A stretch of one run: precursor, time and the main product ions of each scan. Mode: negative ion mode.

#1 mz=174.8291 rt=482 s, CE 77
40.5314	735
42.7051	796
47.8018	873
48.3695	999
69.7258	849
118.9308	769
130.2218	766

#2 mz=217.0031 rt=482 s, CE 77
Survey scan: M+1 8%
59.0139	999
132.9822	24
174.9929	276
217.0035	81

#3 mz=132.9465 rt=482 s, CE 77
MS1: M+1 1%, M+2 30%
41.1697	190
59.0139	999
68.6695	185
75.2847	204
85.6999	241
115.6506	213

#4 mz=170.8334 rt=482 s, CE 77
41.9762	467
41.9989	564
89.0249	999
138.1035	466

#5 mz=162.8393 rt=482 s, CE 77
54.2132	999
54.6865	937
58.3468	869
63.2763	959
76.4152	858

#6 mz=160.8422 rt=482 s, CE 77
43.7362	862
49.4001	820
58.3175	916
59.5744	893
64.2484	898
78.8557	890
86.9964	931
87.9505	953
111.2239	999
112.2953	991

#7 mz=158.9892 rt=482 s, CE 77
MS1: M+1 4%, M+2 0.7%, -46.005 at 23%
59.0139	999
61.0182	45
97.0663	36
114.9204	37

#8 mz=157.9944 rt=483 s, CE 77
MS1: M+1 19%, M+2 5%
43.9619	46
46.6627	35
59.0140	999
60.0173	880
66.7594	39
69.3937	41
77.4606	39
78.6126	32
81.1383	34
92.8271	39

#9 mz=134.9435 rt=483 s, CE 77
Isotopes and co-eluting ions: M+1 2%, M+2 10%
59.0139	999
92.0259	833

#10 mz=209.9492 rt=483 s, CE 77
70.0906	967
88.9012	883
96.3789	994
109.6976	999
201.3817	943

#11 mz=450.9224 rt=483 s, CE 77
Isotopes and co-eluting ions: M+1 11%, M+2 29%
59.0139	999
156.9912	312

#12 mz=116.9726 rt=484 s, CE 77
59.0141	20
73.0296	999
99.0089	100

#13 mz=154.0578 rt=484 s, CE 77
46.0053	87
47.9996	999
51.9152	71
60.9931	77

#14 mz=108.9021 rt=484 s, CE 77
108.9024	999
109.0407	266

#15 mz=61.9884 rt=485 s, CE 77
45.9935	65
61.9885	999

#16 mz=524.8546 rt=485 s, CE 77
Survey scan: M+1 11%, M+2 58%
59.0138	524
71.0663	80
111.0910	90
132.9467	999
156.9915	207

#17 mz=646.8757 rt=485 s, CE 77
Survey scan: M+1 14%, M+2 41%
112.0732	23
156.9911	999
250.7064	27
501.6814	28

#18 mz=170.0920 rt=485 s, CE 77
55.8469	126
69.7428	142
72.0093	597
118.3119	127
153.0654	999
170.0926	604

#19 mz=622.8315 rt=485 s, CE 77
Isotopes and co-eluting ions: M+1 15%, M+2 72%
132.9469	999
156.9916	172
367.5451	103

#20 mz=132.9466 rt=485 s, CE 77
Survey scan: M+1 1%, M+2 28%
47.8995	55
59.0140	999
92.0714	46

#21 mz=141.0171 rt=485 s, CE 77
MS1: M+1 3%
59.0139	999

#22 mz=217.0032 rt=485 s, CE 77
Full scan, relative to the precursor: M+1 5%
59.0139	999
134.9958	33
174.9929	322
217.0035	56

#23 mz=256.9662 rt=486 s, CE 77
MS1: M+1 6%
50.5066	39
59.0139	999
63.6215	39
170.1417	46
181.8006	47

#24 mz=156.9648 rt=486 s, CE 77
59.0139	999

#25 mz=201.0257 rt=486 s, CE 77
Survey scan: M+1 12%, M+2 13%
59.0139	999
157.0365	62
201.0262	58

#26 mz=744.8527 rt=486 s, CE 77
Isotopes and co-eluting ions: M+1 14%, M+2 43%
124.4838	23
133.3080	25
156.9911	999
275.0578	30
456.6377	23

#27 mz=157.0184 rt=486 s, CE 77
59.0139	999

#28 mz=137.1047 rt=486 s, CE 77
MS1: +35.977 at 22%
79.2099	48
82.2175	51
137.1048	999

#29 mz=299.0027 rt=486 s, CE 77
59.0139	999
178.2147	130
201.0262	409

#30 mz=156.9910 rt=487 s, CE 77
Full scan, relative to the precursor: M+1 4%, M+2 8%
59.0139	999

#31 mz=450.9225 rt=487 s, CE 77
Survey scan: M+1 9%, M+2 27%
59.0139	999
156.9911	436

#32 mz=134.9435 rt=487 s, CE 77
59.0139	999
66.9928	145
92.0255	376
113.0377	157

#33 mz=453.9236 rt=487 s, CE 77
54.5913	122
59.0139	999
93.6674	136
141.4942	122
176.4400	127
317.4832	124
428.7163	126

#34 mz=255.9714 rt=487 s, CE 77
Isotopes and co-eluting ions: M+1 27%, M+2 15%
59.0139	999
60.0174	349
134.8859	154

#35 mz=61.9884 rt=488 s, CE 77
45.9935	78
61.9885	999

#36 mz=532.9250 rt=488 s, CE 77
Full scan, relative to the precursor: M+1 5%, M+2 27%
59.0141	999
141.0177	643
285.2727	162
410.0533	146

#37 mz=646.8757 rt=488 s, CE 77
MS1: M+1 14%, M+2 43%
68.0674	23
111.7489	23
156.9911	999
491.7295	21

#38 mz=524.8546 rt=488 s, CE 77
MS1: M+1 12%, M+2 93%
55.9082	207
59.0139	493
132.9467	999
399.4100	219

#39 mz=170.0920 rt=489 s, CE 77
72.0094	455
153.0656	999
156.8128	158
170.0926	409

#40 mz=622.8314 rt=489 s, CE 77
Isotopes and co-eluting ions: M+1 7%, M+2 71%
70.8829	122
132.9467	999
156.9908	165
296.2875	135
309.2131	115
382.1109	120

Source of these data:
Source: Escherichia coli
Instrument: Thermo Orbitrap Exploris 240
Strain: clinical isolate
Material: bacterial cell pellet
Dose: 4x MIC
Time: 2 h
Data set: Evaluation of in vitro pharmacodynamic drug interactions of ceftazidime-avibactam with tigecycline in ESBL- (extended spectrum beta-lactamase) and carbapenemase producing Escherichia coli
